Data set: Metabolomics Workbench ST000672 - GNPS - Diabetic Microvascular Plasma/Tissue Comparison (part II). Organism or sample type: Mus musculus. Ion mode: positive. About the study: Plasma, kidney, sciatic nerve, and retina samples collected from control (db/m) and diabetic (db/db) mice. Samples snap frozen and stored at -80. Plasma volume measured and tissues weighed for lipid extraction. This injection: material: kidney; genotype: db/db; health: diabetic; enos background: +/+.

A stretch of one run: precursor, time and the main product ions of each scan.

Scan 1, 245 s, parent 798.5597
780.538   20, 639.493   6, 391.283   100, 279.157   9, 184.072   6, 167.033   7, 149.023   23

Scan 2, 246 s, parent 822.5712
819.930   5, 805.560   7, 804.548   100, 804.510   36, 804.474   4, 786.503   9, 762.460   5, 735.578   8, 706.434   4, 681.507   24, 663.484   21, 647.502   5, 637.530   5, 637.492   6, 545.459   9, 431.391   4, 184.072   88

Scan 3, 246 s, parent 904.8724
904.866   6, 888.373   100, 887.369   90, 886.365   9, 885.362   25, 809.323   5, 770.291   4, 769.292   6

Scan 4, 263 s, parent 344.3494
344.350   100, 327.199   5, 327.078   39, 327.009   12, 251.042   2, 251.001   4, 228.093   2, 215.028   2, 174.991   5, 98.984   4

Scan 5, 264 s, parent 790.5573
790.551   100, 788.055   1, 772.543   27, 756.553   26, 754.555   1, 754.525   2, 731.487   3, 702.469   2, 649.523   5, 605.560   2, 605.530   2, 184.073   27

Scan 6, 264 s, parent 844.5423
844.539   100, 826.606   2, 785.512   1, 785.469   16, 784.484   1, 757.468   1, 703.523   1, 661.523   1, 661.474   15, 641.520   1, 386.278   1, 385.275   2, 362.288   1, 362.272   1, 361.270   1, 184.073   3

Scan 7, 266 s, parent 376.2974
376.294   100, 374.274   3, 341.313   3, 341.302   15, 341.276   3, 341.192   2, 318.320   3, 256.965   9, 256.958   2, 255.963   10

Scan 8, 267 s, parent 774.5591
774.553   100, 756.548   62, 437.455   3, 437.313   15, 436.310   16, 377.285   4, 376.284   4, 184.073   20

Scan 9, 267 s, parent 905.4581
905.461   100, 888.394   11, 888.350   2, 599.500   9, 521.208   5, 503.181   38

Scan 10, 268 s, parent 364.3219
364.321   100, 347.301   2, 346.317   3, 336.324   2, 334.308   42, 290.285   12, 281.190   4, 280.139   3, 265.125   6, 264.286   4, 222.126   2, 112.069   2, 110.098   2, 97.063   2

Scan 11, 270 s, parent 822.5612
822.553   100, 804.548   51, 184.073   15

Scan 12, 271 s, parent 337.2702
337.269   100, 254.155   5, 250.221   5, 196.136   4, 124.088   6, 109.103   4, 77.040   3, 55.055   10

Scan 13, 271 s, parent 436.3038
419.392   6, 391.284   54, 376.288   100, 374.272   13, 279.162   14, 167.034   7, 149.024   40

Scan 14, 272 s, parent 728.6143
728.625   6, 391.285   100, 279.157   12, 261.151   4, 167.034   11, 149.025   35

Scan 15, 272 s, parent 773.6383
773.639   55, 755.514   4, 755.482   5, 614.481   4, 600.501   6, 532.410   4, 436.311   100, 376.288   17, 184.073   27, 149.027   4

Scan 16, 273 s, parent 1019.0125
1019.026   10, 681.684   58, 344.350   100

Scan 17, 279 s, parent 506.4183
506.424   100, 433.385   6, 88.113   65

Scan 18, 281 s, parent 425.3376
408.338   7, 407.387   6, 407.238   10, 365.342   6, 365.276   31, 365.258   8, 326.283   5, 240.155   13, 239.148   15, 102.127   9, 88.114   100, 88.078   9

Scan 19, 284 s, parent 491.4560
491.454   100, 489.895   3, 418.368   22, 392.294   4, 391.297   3, 352.330   3, 149.025   3, 123.118   5, 101.113   33, 100.113   63, 83.087   6

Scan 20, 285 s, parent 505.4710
505.471   100, 503.864   2, 470.381   1, 445.375   1, 432.379   19, 366.338   4, 149.020   1, 123.116   3

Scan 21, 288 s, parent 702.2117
702.207   81, 667.175   25, 651.130   16, 445.126   69, 445.111   35, 429.148   13, 429.111   10, 429.093   70, 371.124   14, 371.098   88, 355.071   100, 341.025   51, 341.006   20, 281.052   21, 267.000   21, 223.065   44, 185.076   38, 184.072   76

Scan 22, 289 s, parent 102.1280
102.129   100, 60.084   30, 60.048   48

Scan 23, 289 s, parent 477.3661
477.361   100, 394.228   3, 123.038   1, 86.098   1, 59.063   21

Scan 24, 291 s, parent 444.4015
444.408   15, 427.400   25, 427.381   61, 427.346   20, 427.305   96, 427.243   15, 409.365   10, 324.228   17, 315.178   100, 233.188   22, 185.116   30, 133.085   14, 132.140   8, 129.052   8, 121.067   11, 100.112   10, 88.116   7, 87.046   9

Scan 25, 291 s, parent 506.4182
506.417   100, 433.388   7, 184.066   3, 116.109   3, 102.124   3, 88.113   60

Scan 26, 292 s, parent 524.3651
524.373   100, 507.475   19, 507.446   1, 506.370   8, 506.355   2, 489.491   1, 489.469   3, 489.435   1, 463.352   2, 437.415   8, 437.400   1, 220.980   1, 184.073   18, 123.115   1, 116.106   1, 104.109   5, 88.113   10, 69.072   1

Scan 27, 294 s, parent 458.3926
441.386   97, 423.385   57, 423.354   19, 398.317   46, 398.291   100, 357.236   26, 325.313   17, 285.166   23, 173.041   12, 165.096   18, 135.076   16, 118.132   10, 88.125   13, 88.113   37

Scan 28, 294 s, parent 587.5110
587.511   100, 407.327   5, 250.177   88

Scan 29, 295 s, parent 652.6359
652.629   100, 635.448   11, 547.534   7, 547.518   14, 547.494   10, 315.291   8, 210.189   15, 184.073   8, 102.129   4, 100.116   4, 88.113   35

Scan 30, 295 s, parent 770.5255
770.527   100, 752.540   1, 711.473   3, 711.445   6, 710.549   1, 629.535   4, 629.482   1, 628.524   1, 611.494   1, 598.492   1, 598.482   1, 597.486   11, 587.483   1, 587.456   6, 585.482   13, 385.269   1, 313.273   2, 184.073   6

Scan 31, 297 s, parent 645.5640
645.567   100, 504.471   2, 460.285   9, 459.291   2, 459.265   7, 133.086   7, 89.058   4, 88.113   13, 59.064   2

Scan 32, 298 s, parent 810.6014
810.590   100, 793.529   1, 792.575   8, 752.521   3, 751.529   2, 669.544   5, 669.481   1, 627.526   2, 625.509   23, 624.502   9, 623.505   3, 617.525   1, 599.494   1, 549.483   2, 420.350   1, 391.283   2, 339.289   2, 184.073   12

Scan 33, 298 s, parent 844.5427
844.537   100, 786.599   2, 786.488   1, 785.473   15, 757.409   1, 671.502   3, 661.476   11, 506.241   1, 505.233   1, 460.240   1, 437.435   1, 184.070   2

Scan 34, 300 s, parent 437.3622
420.303   14, 419.394   7, 392.288   100, 391.281   14, 377.225   8, 377.073   4, 350.345   8, 338.342   10, 280.157   11, 262.156   4, 256.965   18, 167.035   13, 150.027   24, 149.024   63, 100.115   4, 88.112   39, 59.064   5, 57.070   4

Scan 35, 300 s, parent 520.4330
520.435   100, 503.317   3, 503.294   3, 502.430   3, 502.257   1, 419.322   2, 419.231   4, 414.256   3, 371.098   3, 207.031   2, 184.074   5, 102.129   8, 100.111   2, 88.114   35, 88.078   2, 59.065   1

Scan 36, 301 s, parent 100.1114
100.114   86, 83.087   76, 55.058   100, 53.042   4

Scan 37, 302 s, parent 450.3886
450.394   5, 433.402   100, 433.328   30, 433.227   5, 432.415   12, 415.385   16, 409.366   56, 397.379   6, 391.363   6, 279.237   5, 237.193   5, 149.024   19, 111.114   7, 97.107   7, 60.083   8, 60.064   12, 59.064   77, 57.076   5

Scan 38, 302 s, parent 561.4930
561.497   100, 543.501   2, 519.357   2, 501.332   25, 483.308   2, 478.276   4, 337.135   2, 171.111   3

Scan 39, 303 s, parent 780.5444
780.542   100, 762.510   5, 721.482   1, 639.498   18, 623.501   2, 621.493   4, 597.481   2, 541.402   1, 364.254   1, 339.289   1, 313.272   1, 311.233   1, 262.051   2, 184.073   10

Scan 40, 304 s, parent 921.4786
921.484   100, 885.412   22, 861.440   16, 861.409   3, 858.611   3, 840.009   12, 834.624   3, 774.381   30, 599.478   5, 518.145   5, 382.181   6

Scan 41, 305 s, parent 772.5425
772.540   100, 770.070   1, 755.510   3, 738.505   1, 737.508   1, 713.480   1, 631.474   2, 613.481   4, 600.494   1, 599.490   14, 598.489   1, 597.492   6, 589.471   1, 587.496   1, 534.318   1, 411.307   1, 313.274   1, 184.072   10

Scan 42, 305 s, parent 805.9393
788.541   21, 788.506   19, 787.590   6, 747.594   5, 665.512   11, 647.535   5, 647.498   20, 621.493   15, 621.475   4, 414.248   9, 339.276   5, 207.994   8, 185.075   5, 184.073   100, 125.002   4

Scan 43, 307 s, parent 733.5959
675.542   100, 184.073   28

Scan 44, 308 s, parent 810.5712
752.518   6, 625.509   100, 624.505   24, 623.500   14, 184.073   12

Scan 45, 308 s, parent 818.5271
815.936   9, 800.577   98, 784.587   74, 782.591   5, 760.570   27, 760.529   9, 760.470   4, 758.520   8, 625.533   7, 625.497   5, 623.502   82, 385.267   5, 184.074   100

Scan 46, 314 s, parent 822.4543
822.459   70, 819.929   4, 804.553   100, 735.424   93, 649.520   8, 637.518   7, 623.500   8, 496.338   10, 431.185   5, 343.194   13, 184.073   85

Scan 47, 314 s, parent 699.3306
697.548   12, 697.521   14, 697.492   9, 683.548   7, 681.547   72, 664.491   7, 640.463   27, 519.501   11, 519.487   17, 518.491   26, 515.475   6, 500.470   6, 263.256   26, 262.262   10, 262.252   10, 184.073   100

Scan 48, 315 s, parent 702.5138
700.318   6, 684.552   10, 185.076   38, 184.073   100, 125.000   7

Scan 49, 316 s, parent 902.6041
885.548   14, 625.517   100

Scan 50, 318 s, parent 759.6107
759.600   20, 701.559   100, 184.073   28

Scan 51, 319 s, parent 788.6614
771.513   7, 701.556   100, 647.496   10, 603.525   21, 602.522   5, 601.512   4, 599.501   61, 313.272   5, 184.073   28

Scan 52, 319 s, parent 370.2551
370.257   100, 361.251   28, 353.344   2, 353.205   1, 294.205   2, 262.283   1, 262.254   18, 252.154   2, 239.143   2, 222.022   10, 184.073   2, 162.947   22, 118.920   5, 95.076   1, 71.079   2

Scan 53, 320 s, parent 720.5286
720.531   100, 718.231   1, 691.496   3, 690.994   5, 680.428   3, 654.412   1, 650.410   1, 636.409   1, 519.499   1, 518.494   10, 501.484   1, 500.483   11, 461.791   2, 444.226   1, 346.023   1, 280.269   1, 262.254   2, 184.074   5

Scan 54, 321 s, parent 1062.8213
1062.816   54, 724.549   13, 723.540   79, 702.557   14, 701.558   100, 664.462   18, 540.477   8, 184.073   18

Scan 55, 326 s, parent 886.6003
886.597   24, 828.550   100, 701.545   4, 184.072   11

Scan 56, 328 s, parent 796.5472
796.549   78, 779.519   12, 623.501   100, 526.293   9, 385.273   9, 184.072   6

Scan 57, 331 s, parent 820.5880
820.579   100, 803.567   1, 802.588   1, 785.551   1, 762.543   16, 635.515   1, 627.536   7, 625.520   1, 609.523   3, 561.307   2, 385.276   2, 311.237   3, 293.227   1, 184.074   13

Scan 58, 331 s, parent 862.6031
862.602   26, 804.552   100, 184.074   11

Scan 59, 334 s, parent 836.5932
778.533   87, 695.500   100, 651.531   57, 184.073   22

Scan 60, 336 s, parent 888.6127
888.601   41, 830.568   100, 628.533   42, 627.529   6, 611.535   11, 184.074   10

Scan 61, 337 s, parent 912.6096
854.566   100, 652.535   100, 651.532   15, 184.073   8

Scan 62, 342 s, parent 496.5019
496.507   17, 479.512   10, 479.477   100, 478.463   17, 478.316   10, 184.078   17, 184.068   18, 177.110   4, 165.166   6, 104.108   4

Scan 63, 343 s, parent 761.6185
703.569   100, 576.502   6, 184.073   39

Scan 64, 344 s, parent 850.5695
850.580   100, 847.855   1, 830.578   2, 830.542   1, 792.550   17, 763.510   3, 665.535   1, 651.532   15, 622.477   1, 577.513   2, 184.073   12

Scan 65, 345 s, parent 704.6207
702.329   7, 686.564   16, 185.075   43, 184.073   100, 125.000   10

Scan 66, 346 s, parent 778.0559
778.060   12, 726.555   9, 725.554   50, 719.461   16, 704.569   14, 703.572   55, 669.482   11, 666.492   8, 666.478   5, 595.472   12, 573.497   6, 550.322   6, 542.472   7, 185.072   5, 184.073   100

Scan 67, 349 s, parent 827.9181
809.595   16, 807.562   8, 806.563   27, 628.539   38, 184.073   100

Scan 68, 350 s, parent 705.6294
703.326   5, 687.568   10, 186.077   27, 185.076   53, 184.073   100, 125.000   6

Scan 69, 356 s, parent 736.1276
671.362   11, 595.466   45, 551.491   5, 186.078   12, 185.076   16, 184.073   100

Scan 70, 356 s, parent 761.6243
718.448   22, 717.448   4, 703.575   100, 620.479   19, 598.485   4, 184.073   37

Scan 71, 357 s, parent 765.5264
624.505   100, 623.501   8, 337.273   4, 185.076   12, 184.074   63

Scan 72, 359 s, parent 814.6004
806.562   18, 756.548   51, 673.514   68, 629.538   100, 628.532   19, 627.533   13, 342.305   5, 184.073   53

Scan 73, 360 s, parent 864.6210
864.615   23, 806.565   100, 184.073   11

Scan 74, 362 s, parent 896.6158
896.611   100, 833.583   2, 830.571   2, 809.574   38, 808.601   2, 808.573   10, 783.578   2, 628.541   3, 184.074   16
